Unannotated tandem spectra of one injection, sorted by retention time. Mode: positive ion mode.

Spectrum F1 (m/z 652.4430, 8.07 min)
184.0738 100
185.0766 6
186.0766 1
313.2770 2

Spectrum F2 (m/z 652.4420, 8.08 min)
184.0739 100
185.0783 6
186.0758 1
313.2740 5
331.2855 1
496.3337 1
635.4498 1
637.4601 3

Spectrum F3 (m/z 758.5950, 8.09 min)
184.0741 100
185.0764 6

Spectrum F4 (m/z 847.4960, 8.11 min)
184.0762 100

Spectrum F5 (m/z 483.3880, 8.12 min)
71.0859 4
81.0703 6
83.0863 10
85.1019 5
95.0862 11
97.1018 18
107.0856 5
109.1018 7
123.1165 7
125.0966 42
126.1003 4
143.1068 5
153.0924 8
155.0122 6
171.1022 100
172.1047 8
227.1277 36
228.1321 4
239.2378 17
311.2587 23
312.2612 6
313.2731 22

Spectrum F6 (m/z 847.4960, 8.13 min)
846.5084 2
847.3813 1
847.4663 100
847.5504 3

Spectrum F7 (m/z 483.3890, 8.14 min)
71.0850 4
81.0708 6
83.0861 8
85.1018 6
95.0865 9
97.1017 19
107.0863 4
109.1015 7
123.1171 4
125.0967 44
126.1002 4
135.0802 4
137.1315 4
143.1075 4
153.0915 8
171.1025 100
172.1055 12
227.1281 34
228.1326 6
239.2371 17
311.2592 8
313.2735 12

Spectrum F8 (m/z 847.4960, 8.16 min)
184.0746 100

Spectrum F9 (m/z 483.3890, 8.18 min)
85.1015 5
95.0849 7
97.1002 9
121.0600 6
125.0981 17
155.0121 13
171.1044 45
184.0732 7
227.1274 24
239.2370 6
240.2392 5
311.2627 4
312.2583 6
313.2733 100
314.2750 20
441.2955 18
441.3616 4
442.3002 12
443.3013 7
447.2510 6
449.2864 4
451.3279 4

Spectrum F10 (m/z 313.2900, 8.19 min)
57.0696 24
69.0701 12
71.0860 77
81.0688 58
83.0856 44
85.1020 40
86.1052 10
91.0539 45
95.0860 82
96.0878 11
97.1027 34
109.1019 47
123.1183 30
136.9324 89
137.1326 11
149.0234 15
165.1676 11
223.1406 13
234.9101 100
239.2382 47
257.2483 77
258.2467 17

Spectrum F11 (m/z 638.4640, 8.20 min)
184.0742 100
184.1113 1
185.0771 6
186.0780 1

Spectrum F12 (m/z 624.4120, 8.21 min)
133.0831 1
171.1037 4
227.1317 1
273.1797 2
275.2011 1
335.2625 2
483.3679 100
484.3714 35
485.3739 5
607.2541 3
607.4366 5
608.4316 3
609.4576 2

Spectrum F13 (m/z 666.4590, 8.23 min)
184.0742 100
184.1131 2
185.0771 6

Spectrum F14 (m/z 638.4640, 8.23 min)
184.0738 100
185.0772 5
313.2776 1
601.2631 2
623.4259 3

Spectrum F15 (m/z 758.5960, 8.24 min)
184.0740 100
185.0764 6
186.0764 1

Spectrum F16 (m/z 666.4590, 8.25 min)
184.0743 100
184.1140 4
185.0770 6

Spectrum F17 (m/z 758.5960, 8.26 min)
184.0740 100
185.0765 6
186.0786 2

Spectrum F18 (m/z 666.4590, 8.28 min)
184.0743 100
184.1127 2
185.0775 6

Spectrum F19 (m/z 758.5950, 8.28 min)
184.0741 100
185.0758 6

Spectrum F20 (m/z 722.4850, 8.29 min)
184.0737 100
185.0777 10
186.0788 2
313.2780 1
445.3646 1
705.4757 2

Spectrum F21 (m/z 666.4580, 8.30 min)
133.0857 1
184.0740 100
185.0771 6
186.0790 2

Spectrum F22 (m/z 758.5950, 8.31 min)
184.0740 100
185.0765 6
245.1378 1

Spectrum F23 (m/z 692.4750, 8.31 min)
184.0743 100
185.0778 7
653.3591 1

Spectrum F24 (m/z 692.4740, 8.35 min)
184.0737 100
185.0793 6
428.2121 1
461.2217 1
529.3542 1
558.2461 2
603.3826 1
673.4325 2
674.4241 2

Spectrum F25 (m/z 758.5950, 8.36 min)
184.0743 100
185.0777 6

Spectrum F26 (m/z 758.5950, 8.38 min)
184.0740 100
185.0769 7
496.3378 1

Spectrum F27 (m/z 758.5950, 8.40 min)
184.0742 100
185.0774 6

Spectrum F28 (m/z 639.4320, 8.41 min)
133.0867 41
177.1118 24
184.0741 51
289.1853 18
291.1937 22
313.2722 45
314.2784 18
335.2583 27
371.2293 18
463.1269 22
497.3795 48
499.3868 18
569.3863 17
607.4382 20
620.4614 33
621.4023 25
621.4764 52
622.4545 17
623.4313 100
623.5096 90
624.4358 28
625.4395 64

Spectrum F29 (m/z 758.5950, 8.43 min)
184.0737 100
185.0765 7
186.0770 1

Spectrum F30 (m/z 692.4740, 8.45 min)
184.0741 100
185.0767 6
673.4286 1

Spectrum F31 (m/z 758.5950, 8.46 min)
184.0740 100
185.0769 5
186.0778 1
719.3428 1

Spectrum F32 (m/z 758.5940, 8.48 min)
184.0743 100
185.0773 6
719.3395 1

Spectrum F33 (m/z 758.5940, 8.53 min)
184.0741 100
185.0771 7
186.0793 1
719.3331 1

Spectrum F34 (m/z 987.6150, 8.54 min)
985.5690 100

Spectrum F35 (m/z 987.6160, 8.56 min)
985.5753 100

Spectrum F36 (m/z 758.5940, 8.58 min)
184.0738 100
185.0766 6

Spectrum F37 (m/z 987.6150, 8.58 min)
985.5655 100

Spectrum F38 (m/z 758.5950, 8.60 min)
184.0741 100
185.0772 6

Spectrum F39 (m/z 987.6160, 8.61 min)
313.2713 57
547.3984 100
985.5722 61

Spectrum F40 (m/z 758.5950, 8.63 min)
184.0736 100
185.0779 7
186.0762 1

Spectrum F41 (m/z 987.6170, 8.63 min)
986.5749 10
987.5828 100

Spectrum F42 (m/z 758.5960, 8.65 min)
184.0740 100
185.0762 7
186.0770 1

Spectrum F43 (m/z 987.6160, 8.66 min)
184.0753 71
313.2784 82
631.4911 74
649.5025 83
985.5586 100

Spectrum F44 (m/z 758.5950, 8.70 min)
184.0740 100
185.0780 5

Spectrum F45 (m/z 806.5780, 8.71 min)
184.0740 100
185.0784 7
313.2750 2
650.4392 6
651.4578 2
690.4738 7
691.4736 5
729.4872 2
730.4954 4
731.4986 2
747.4855 2
752.5224 2
753.5298 2
769.5193 2
770.5347 8
771.5363 5
787.5290 11
788.5408 30
789.5455 15
790.5301 3
790.5676 2
792.5150 9

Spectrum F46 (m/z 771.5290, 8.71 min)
184.0732 3
517.4053 3
518.4092 1
535.4097 2
539.3766 2
591.4374 7
592.4480 3
593.4459 1
595.4740 3
596.4722 2
607.4362 2
609.4506 100
610.4541 45
611.4587 13
612.4614 2
613.4741 2
621.4452 2
717.4719 1
735.4708 2
736.4796 2
753.4878 3
754.5001 3

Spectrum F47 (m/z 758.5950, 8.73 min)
184.0741 100
185.0773 5

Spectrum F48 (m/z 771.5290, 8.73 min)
184.0758 2
517.4019 3
518.4060 1
527.3700 1
535.4070 2
539.3726 1
591.4373 7
592.4491 2
595.4769 4
596.4745 2
607.4394 3
609.4509 100
610.4529 49
611.4554 13
612.4723 3
651.4614 1
699.4631 1
717.4606 2
735.4734 4
736.4885 3
753.4902 5
754.4994 2

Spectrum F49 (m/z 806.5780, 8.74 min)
104.1078 1
184.0739 100
185.0756 5
186.0808 1
579.3970 1
580.3942 1
650.4299 3
690.4668 8
691.4699 3
692.4871 1
730.4995 9
731.5012 4
752.5228 3
770.5287 13
771.5352 5
772.5511 2
787.5298 4
788.5413 30
789.5424 15
790.5457 4
792.4855 1
792.5143 3

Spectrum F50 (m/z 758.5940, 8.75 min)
184.0741 100
185.0768 6
186.0782 1

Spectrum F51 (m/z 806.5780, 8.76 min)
104.1080 2
184.0741 100
185.0776 5
579.3837 3
580.3887 3
609.4481 1
650.4416 1
651.4382 1
690.4690 13
691.4712 5
730.5026 7
731.4990 3
752.5152 1
770.5309 8
771.5352 5
772.5475 1
787.5297 4
788.5413 30
789.5455 15
790.5508 6
791.5580 2
792.5340 2

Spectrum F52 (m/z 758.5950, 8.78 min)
184.0742 100
185.0766 6
497.3798 1

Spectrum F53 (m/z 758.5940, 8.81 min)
184.0739 100
185.0770 5

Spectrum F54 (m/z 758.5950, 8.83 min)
184.0742 100
185.0768 6
497.3800 1

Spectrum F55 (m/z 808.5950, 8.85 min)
184.0739 100
185.0759 8
186.0779 1
511.2067 1
650.4376 9
651.4428 4
690.4685 25
691.4719 10
692.4794 3
754.5369 2
755.5411 1
772.5471 16
773.5490 8
774.5477 2
790.5573 33
791.5616 17
792.5630 5
793.5664 1
794.5311 10

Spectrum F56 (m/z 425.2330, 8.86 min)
81.0716 8
109.0990 11
111.0438 6
112.0764 15
123.1197 6
149.1398 11
161.1358 7
173.1333 6
184.0686 8
185.0806 6
199.1470 13
223.1464 8
253.1455 7
281.1282 17
281.1434 10
301.1400 13
365.1940 100
366.1972 19
383.2024 11
385.1860 12
388.2263 7
409.3481 35

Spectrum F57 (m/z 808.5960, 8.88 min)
184.0740 100
184.1114 1
185.0780 6
650.4390 14
651.4414 5
690.4707 20
691.4706 9
692.4778 2
754.5382 3
755.5317 2
772.5475 18
773.5487 9
774.5529 3
790.5571 39
791.5604 17
792.5078 1
792.5588 6
794.5325 10

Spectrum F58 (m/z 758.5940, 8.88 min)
184.0739 100
185.0765 6
313.2758 1
483.3638 2
498.3857 1

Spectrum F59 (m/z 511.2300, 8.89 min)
83.0867 2
95.0863 1
97.1026 1
137.0005 2
149.1333 1
155.0104 10
211.0363 1
229.0488 1
247.0595 2
265.2519 4
339.2896 100
340.2928 27
341.2940 3
475.2836 11
476.2848 3
495.3665 2

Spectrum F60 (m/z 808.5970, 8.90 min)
184.0739 100
184.1124 1
185.0768 6
650.4398 24
651.4418 9
652.4398 2
690.4702 17
691.4748 7
692.4708 1
754.5383 4
755.5386 2
772.5472 17
773.5519 8
774.5558 2
790.5591 36
791.5613 17
792.5559 6
794.5319 11

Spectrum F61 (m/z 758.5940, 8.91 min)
184.0739 100
184.1123 1
185.0760 6
245.1394 1
483.3658 2

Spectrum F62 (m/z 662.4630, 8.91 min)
104.1067 1
184.0733 100
185.0753 6
186.0757 1
313.2619 1
371.1619 2
523.3996 4

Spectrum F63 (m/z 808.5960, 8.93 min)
104.1071 1
184.0742 100
184.1116 1
185.0776 7
650.4391 25
651.4438 10
652.4418 2
690.4677 12
691.4705 5
692.4688 1
754.5363 4
755.5374 2
772.5476 15
773.5527 8
774.5490 2
790.5571 34
791.5601 17
792.5217 3
792.5679 4
794.5010 3
794.5341 13

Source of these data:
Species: Camellia sinensis
Material: green tea
Study: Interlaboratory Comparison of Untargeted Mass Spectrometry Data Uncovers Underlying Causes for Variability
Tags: natural products, green tea, comparison
